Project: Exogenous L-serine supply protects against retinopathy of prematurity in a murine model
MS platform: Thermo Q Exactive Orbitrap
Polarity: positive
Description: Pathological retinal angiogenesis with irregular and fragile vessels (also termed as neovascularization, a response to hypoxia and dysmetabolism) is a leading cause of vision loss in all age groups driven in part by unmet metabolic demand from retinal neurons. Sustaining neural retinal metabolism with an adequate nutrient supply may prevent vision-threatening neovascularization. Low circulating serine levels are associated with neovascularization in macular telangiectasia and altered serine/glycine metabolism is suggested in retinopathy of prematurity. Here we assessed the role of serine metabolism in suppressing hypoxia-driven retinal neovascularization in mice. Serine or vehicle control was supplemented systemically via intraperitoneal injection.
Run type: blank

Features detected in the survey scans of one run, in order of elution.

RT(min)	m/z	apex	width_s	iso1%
16.83	172.096	3.1e4	53	-
16.83	362.846	1.7e4	37	-
16.83	372.149	1.7e4	38	-
16.83	325.895	1.2e4	27	-
16.83	83.050	8.8e3	141	-
16.83	344.807	7.3e3	71	-
16.83	224.987	7.1e3	32	-
16.83	354.139	7.1e3	19	-
16.83	302.841	7.1e3	26	-
16.83	164.136	6.4e3	20	-
16.85	306.851	4.1e4	56	-
16.85	198.987	1.8e4	352	-
16.85	174.160	1.7e4	98	-
16.85	341.860	1.5e4	32	-
16.85	228.145	1.4e4	15	-
16.85	286.113	1.1e4	45	-
16.85	191.110	8.1e3	51	-
16.85	156.101	7.4e3	89	-
16.85	179.977	7.3e3	19	-
16.85	382.887	7.0e3	12	-
16.85	235.168	6.4e3	36	-
16.88	249.024	1.4e4	82	-
16.88	224.044	1.0e4	119	-
16.88	99.092	9.4e3	136	-
16.88	164.066	6.7e3	77	-
16.88	276.107	6.4e3	81	-
16.88	292.120	6.2e3	51	-
16.88	243.206	6.0e3	23	-
16.90	117.102	2.4e4	239	-
16.90	304.123	1.9e4	42	-
16.90	213.126	1.1e4	47	-
16.90	204.043	7.9e3	59	-
16.92	148.060	3.3e4	36	-
16.92	215.015	2.6e4	28	-
16.92	210.096	1.1e4	31	-
16.92	78.358	7.0e3	37	-
16.92	132.047	6.7e3	25	-
16.95	210.075	9.2e3	32	-
16.95	203.138	8.5e3	80	-
16.97	144.951	2.8e4	15	-
16.97	225.097	1.5e4	459	-
16.97	98.060	6.2e3	76	-
16.99	310.130	1.8e4	211	-
16.99	257.954	8.7e3	240	-
16.99	138.091	6.9e3	93	-
16.99	212.164	6.6e3	36	-
16.99	382.315	6.4e3	66	-
17.02	185.117	7.2e3	110	-
17.02	84.680	6.7e3	85	-
17.02	94.065	5.9e3	10	-
17.04	148.096	6.9e3	100	-
17.06	150.026	6.9e3	45	-
17.08	336.914	2.9e4	15	-
17.08	319.887	1.1e4	14	-
17.11	341.869	1.1e4	14	-
17.11	225.195	6.1e3	45	-
17.13	145.013	2.9e4	16	-
17.13	124.112	6.2e3	10	-
17.15	74.108	9.4e3	81	-
17.18	316.284	6.6e3	48	-
17.18	154.133	6.6e3	88	-
17.18	243.644	6.2e3	10	-
17.20	78.358	7.1e3	18	-
17.20	161.128	6.0e3	27	-
17.22	133.031	8.8e3	575	-
17.22	104.037	6.1e3	62	-
17.22	278.974	5.9e3	10	-
17.27	105.954	4.6e4	14	-
17.27	212.094	8.9e3	280	-
17.27	274.893	7.4e3	18	-
17.27	399.143	6.5e3	76	-
17.31	162.112	6.4e3	59	-
17.34	136.112	7.3e3	98	-
17.34	439.141	6.4e3	7	-
17.34	242.906	6.2e3	15	-
17.40	145.014	2.8e4	10	-
17.40	188.115	1.8e4	12	-
17.43	375.223	1.2e4	12	-
17.43	218.895	6.1e3	15	-
17.45	314.268	8.1e3	25	-
17.45	81.070	7.5e3	249	-
17.47	247.108	4.4e4	101	-
17.47	110.060	6.7e3	46	-
17.50	365.047	1.5e4	222	-
17.50	218.983	1.1e4	232	-
17.50	141.051	1.0e4	249	-
17.50	420.318	7.8e3	51	-
17.50	84.678	7.0e3	51	-
17.50	236.997	6.0e3	18	-
17.52	122.027	6.1e3	10	-
17.54	111.117	6.5e3	25	-
17.54	200.073	6.3e3	103	-
17.56	145.013	3.0e4	29	-
17.56	132.076	8.3e3	48	-
17.56	122.008	6.9e3	98	-
17.59	164.073	8.4e3	19	-
17.59	320.242	7.3e3	251	-
17.66	240.989	8.7e3	208	-
17.70	105.074	8.4e3	84	-
17.70	74.086	8.1e3	22	-
17.70	240.004	6.5e3	36	-
17.73	144.951	2.2e4	18	-
17.73	146.948	1.0e4	23	-
17.75	105.954	4.4e4	33	-
17.75	175.144	7.4e3	178	-
17.75	382.315	6.6e3	7	-
17.77	124.112	7.0e3	25	-
17.77	212.164	6.1e3	22	-
17.79	116.002	2.0e4	232	-
17.79	74.108	1.1e4	40	-
17.79	177.127	6.9e3	37	-
17.79	433.330	6.7e3	119	-
17.79	78.358	6.4e3	39	-
17.82	225.094	9.7e3	411	-
17.82	259.189	6.3e3	59	-
17.82	352.908	6.1e3	37	-
17.86	164.128	3.6e4	21	-
17.86	311.261	6.0e3	39	-
17.89	84.678	7.1e3	42	-
17.89	218.895	6.6e3	42	-
17.91	144.950	2.9e4	19	-
17.91	264.085	6.3e3	39	-
17.93	158.921	7.8e3	233	-
17.93	314.268	6.0e3	32	-
17.95	298.902	1.3e4	236	-
17.95	294.972	7.5e3	72	-
17.95	217.949	6.4e3	10	-
17.95	313.284	6.1e3	21	-
17.95	164.920	5.9e3	39	-
17.98	74.072	3.0e4	22	-
17.98	164.136	7.1e3	120	-
17.98	382.315	6.7e3	17	-
17.98	314.875	6.7e3	36	-
18.00	138.091	6.8e3	40	-
18.02	123.055	5.0e4	25	-
18.02	220.925	3.9e4	283	-
18.02	142.948	3.3e4	288	-
18.02	226.091	7.4e3	215	-
18.02	78.357	6.4e3	20	-
18.02	439.141	5.9e3	37	-
18.05	255.097	2.4e4	21	-
18.05	74.085	1.1e4	21	-
18.05	246.155	9.8e3	32	-
18.05	391.959	7.2e3	57	-
18.05	286.041	7.0e3	54	-
18.05	156.101	6.4e3	58	-
18.07	359.024	7.5e3	110	-
18.07	142.086	6.0e3	14	-
18.09	279.101	6.5e3	17	-
18.09	118.032	6.2e3	17	-
18.12	315.300	1.1e4	465	-
18.12	74.109	9.5e3	19	-
18.12	74.086	9.4e3	6	-
18.12	299.019	6.3e3	36	-
18.14	234.910	6.8e3	32	-
18.14	274.273	6.8e3	105	-
18.14	78.357	6.0e3	50	-
18.16	198.943	1.9e4	235	-
18.16	399.346	6.0e3	10	-
18.19	276.920	1.9e4	219	-
18.19	122.008	7.3e3	22	-
18.19	191.073	6.5e3	17	-
18.19	286.113	6.0e3	37	-
18.23	144.950	2.7e4	25	-
18.26	251.031	6.3e3	43	-
18.26	159.047	5.9e3	15	-
18.28	84.677	6.8e3	37	-
18.30	451.118	1.3e4	8	-
18.30	473.100	1.1e4	7	-
18.30	242.906	6.7e3	40	-
18.33	122.071	1.4e4	62	-
18.35	115.087	5.9e3	23	-
18.37	144.047	7.0e3	36	-
18.39	265.111	1.9e4	48	-
18.46	123.040	3.1e4	259	15
18.46	187.143	6.3e3	29	-
18.46	110.060	6.3e3	30	-
18.49	107.086	7.1e3	70	-
18.51	165.087	7.1e3	61	-
18.51	200.008	6.6e3	19	-
18.55	104.127	2.1e4	12	-
18.60	145.108	1.7e4	15	-
18.60	94.065	6.9e3	105	-
18.60	122.008	6.4e3	29	-
18.62	152.091	3.9e4	131	-
18.62	138.055	7.0e3	99	-
18.65	74.109	9.1e3	14	-
18.65	184.060	7.5e3	351	-
18.65	177.127	7.5e3	12	-
18.65	137.107	6.1e3	41	-
18.67	105.954	4.6e4	16	-
18.67	145.013	2.9e4	41	-
18.69	84.678	6.9e3	51	-
18.69	247.021	6.2e3	8	-
18.71	144.951	2.8e4	32	-
18.74	146.948	1.2e4	38	-
18.74	75.056	6.2e3	19	-
18.74	136.112	6.0e3	59	-
18.76	342.853	3.5e4	12	-
18.76	364.835	1.9e4	12	-
18.76	222.024	6.8e3	12	-
18.76	231.065	6.6e3	44	-
18.76	386.817	6.4e3	12	-
18.76	203.138	6.3e3	12	-
18.76	314.268	6.1e3	23	-
18.78	148.096	7.7e3	33	-
18.78	358.827	7.5e3	10	-
18.81	380.809	7.6e3	14	-
18.83	221.149	1.9e4	17	-
18.83	212.164	6.8e3	40	-
18.83	200.073	6.7e3	44	-
18.83	399.346	6.0e3	52	-
18.83	126.077	5.9e3	19	-
18.85	150.054	6.6e3	18	-
18.87	282.051	8.0e3	196	-
18.87	132.047	6.3e3	43	-
18.90	105.954	4.4e4	15	-
18.90	184.180	6.9e3	54	-
18.90	152.107	6.3e3	15	-
18.92	74.086	9.0e3	22	-
18.92	159.047	6.1e3	22	-
18.94	78.358	7.0e3	41	-
18.94	235.168	6.8e3	119	-
18.94	88.459	6.1e3	193	-
18.97	241.031	1.0e4	26	-
18.97	433.330	6.2e3	73	-
18.97	69.893	6.1e3	87	-
18.99	252.996	6.1e3	171	-
19.01	109.076	3.3e4	47	-
19.01	216.035	9.2e3	253	-
19.01	313.284	7.0e3	40	-
19.01	187.143	6.7e3	44	-
19.01	171.099	6.7e3	41	-
19.01	138.091	6.4e3	72	-
19.01	124.112	6.2e3	68	-
19.04	145.013	3.0e4	34	-
19.04	277.981	8.9e3	192	-
19.04	288.202	7.5e3	192	-
19.04	105.074	6.4e3	70	-
19.06	274.273	6.7e3	25	-
19.06	159.112	6.2e3	12	-
19.08	225.041	6.5e3	36	-
19.08	311.261	6.1e3	14	-
19.08	318.938	6.0e3	19	-
19.10	276.107	6.4e3	28	-
19.10	156.101	6.1e3	33	-
19.20	145.014	2.8e4	12	-
19.22	147.012	1.3e4	65	-
19.27	190.050	1.6e4	276	-
19.27	240.004	8.7e3	170	-
19.27	242.906	6.8e3	83	-
19.27	69.034	6.7e3	66	-
19.27	75.056	6.7e3	37	-
19.29	111.117	7.1e3	296	-
19.29	251.031	6.4e3	35	-
19.29	169.133	6.3e3	84	-
19.29	107.086	6.2e3	8	-
19.29	145.133	6.0e3	130	-
19.31	263.037	5.2e4	279	-
19.31	235.060	3.0e4	279	-
19.34	144.950	3.0e4	39	-
19.36	105.954	4.5e4	19	-
19.36	146.947	1.3e4	48	-
19.38	242.104	6.6e3	163	-
19.38	286.113	6.4e3	54	-
19.38	225.195	6.4e3	61	-
19.40	118.032	7.2e3	139	-
19.40	192.159	7.1e3	35	-
19.43	120.102	2.0e4	36	-
19.43	285.007	5.9e3	37	-
19.45	188.175	6.8e3	214	-
19.45	714.723	6.1e3	8	-
19.47	132.076	8.8e3	87	-
19.47	229.143	7.2e3	288	-
19.47	224.048	6.8e3	42	-
19.47	148.096	6.7e3	24	-
19.47	130.061	6.7e3	29	-
19.52	163.075	6.5e3	92	-
19.52	78.985	6.1e3	70	-
19.54	714.555	6.8e3	14	-
19.57	204.147	7.2e3	18	-
19.57	247.021	6.6e3	19	-
19.59	132.047	6.0e3	22	-
19.61	714.473	7.7e3	26	-
19.61	217.949	6.0e3	28	-
19.61	112.087	6.0e3	35	-
19.64	314.268	6.4e3	64	-
19.68	277.088	2.3e4	269	-
19.68	144.951	2.2e4	23	-
19.68	146.948	9.7e3	12	-
19.68	218.149	8.0e3	29	-
19.68	159.047	6.2e3	15	-
19.70	282.047	1.3e4	168	-
19.70	99.081	7.4e3	5	-
19.70	320.242	7.1e3	83	-
19.70	135.101	6.5e3	12	-
19.70	267.108	6.2e3	49	-
19.70	318.912	6.2e3	87	-
19.73	231.046	1.4e4	154	-
19.73	396.915	1.0e4	215	-
19.75	191.073	8.0e3	80	-
19.75	138.091	7.3e3	32	-
19.75	78.358	6.7e3	99	-
19.75	368.882	6.4e3	101	-
19.75	265.002	6.1e3	11	-
19.77	714.807	9.6e3	10	-
19.77	359.024	7.1e3	105	-
19.77	439.141	6.9e3	113	-
19.77	132.047	6.7e3	40	-
19.77	382.315	6.6e3	8	-
19.77	73.077	6.0e3	15	-
19.77	251.031	5.9e3	18	-
19.80	352.908	6.7e3	81	-
19.80	340.865	6.3e3	54	-
19.82	87.094	9.3e3	61	-
19.84	86.083	2.1e4	16	-
19.86	86.111	2.8e4	21	-
19.86	240.997	1.6e4	225	-
19.86	208.990	1.1e4	149	-
19.86	184.180	7.0e3	5	-
19.89	240.000	2.4e4	196	-
19.89	332.951	1.1e4	225	-
19.89	286.113	7.1e3	76	-
19.89	84.675	6.7e3	50	-
19.91	196.954	8.8e3	213	-
19.91	324.146	7.3e3	184	-
19.93	279.011	2.1e4	188	-
19.93	96.995	8.7e3	99	-
19.93	88.458	6.0e3	33	-
19.96	420.318	7.6e3	139	-
19.96	192.159	6.9e3	38	-
20.00	105.954	4.8e4	39	-
20.00	116.082	2.7e4	22	-
20.00	236.898	1.6e4	228	-
20.00	714.723	8.9e3	12	-
20.00	365.104	8.4e3	178	-
20.00	229.143	6.8e3	80	-
20.00	259.189	6.6e3	101	-
20.02	86.111	2.8e4	22	-
20.02	156.961	9.1e3	380	-
20.05	254.974	4.1e4	239	-
20.05	338.869	7.8e3	110	-
20.05	391.959	7.0e3	128	-
20.07	274.931	1.0e4	160	-
20.07	659.822	1.0e4	14	-
20.07	283.044	8.8e3	229	-
20.07	161.092	5.9e3	38	-
20.09	105.953	3.5e4	5	-
20.12	253.945	1.3e4	186	-
20.12	299.963	9.0e3	182	-
20.12	163.107	6.0e3	21	-
20.14	349.073	2.8e4	276	-
20.14	81.070	6.3e3	118	-
20.14	225.041	6.0e3	17	-
20.16	86.083	2.2e4	22	-
20.16	714.641	1.0e4	30	-
20.16	122.008	7.7e3	95	-
20.19	316.978	2.3e4	213	-
20.19	220.990	1.2e4	222	-
20.19	266.159	1.2e4	18	-
20.19	290.905	7.5e3	128	-
20.19	352.908	6.6e3	23	-
20.21	132.076	6.1e3	12	-
20.23	179.063	7.3e3	312	-
20.25	86.111	2.2e4	23	-
20.25	101.071	9.2e3	173	-
20.25	221.897	7.4e3	149	-
20.25	316.284	6.9e3	247	-
20.28	297.021	4.8e4	237	-
20.28	185.117	7.8e3	228	-
20.28	314.875	7.4e3	77	-
20.28	171.099	7.2e3	145	-
20.28	184.180	6.9e3	21	-
20.28	288.202	6.6e3	10	-
20.28	313.284	6.1e3	19	-
20.30	142.086	6.1e3	47	-
20.32	294.971	8.0e3	98	-
20.32	125.090	6.9e3	120	-
20.32	98.060	6.7e3	120	-
20.32	274.273	6.4e3	52	-
20.35	96.011	1.0e4	252	-
20.35	290.867	7.1e3	81	-
20.39	275.927	1.3e4	211	-
20.39	382.876	5.9e3	7	-
20.41	76.076	3.4e4	32	-
20.44	252.996	6.3e3	123	-
20.46	105.954	4.2e4	42	-
20.46	145.013	2.8e4	17	-
20.46	147.012	1.2e4	36	-
20.48	177.060	8.1e3	31	-
20.48	153.091	6.2e3	58	-
20.51	75.056	9.6e3	57	-
20.51	172.169	5.9e3	62	-
20.53	144.950	2.8e4	21	-
20.53	234.910	8.7e3	66	-
20.53	171.052	6.0e3	25	-
20.55	155.079	2.8e4	25	-
20.58	137.983	1.2e4	264	-
20.58	132.047	7.0e3	50	-
20.58	78.358	6.9e3	84	-
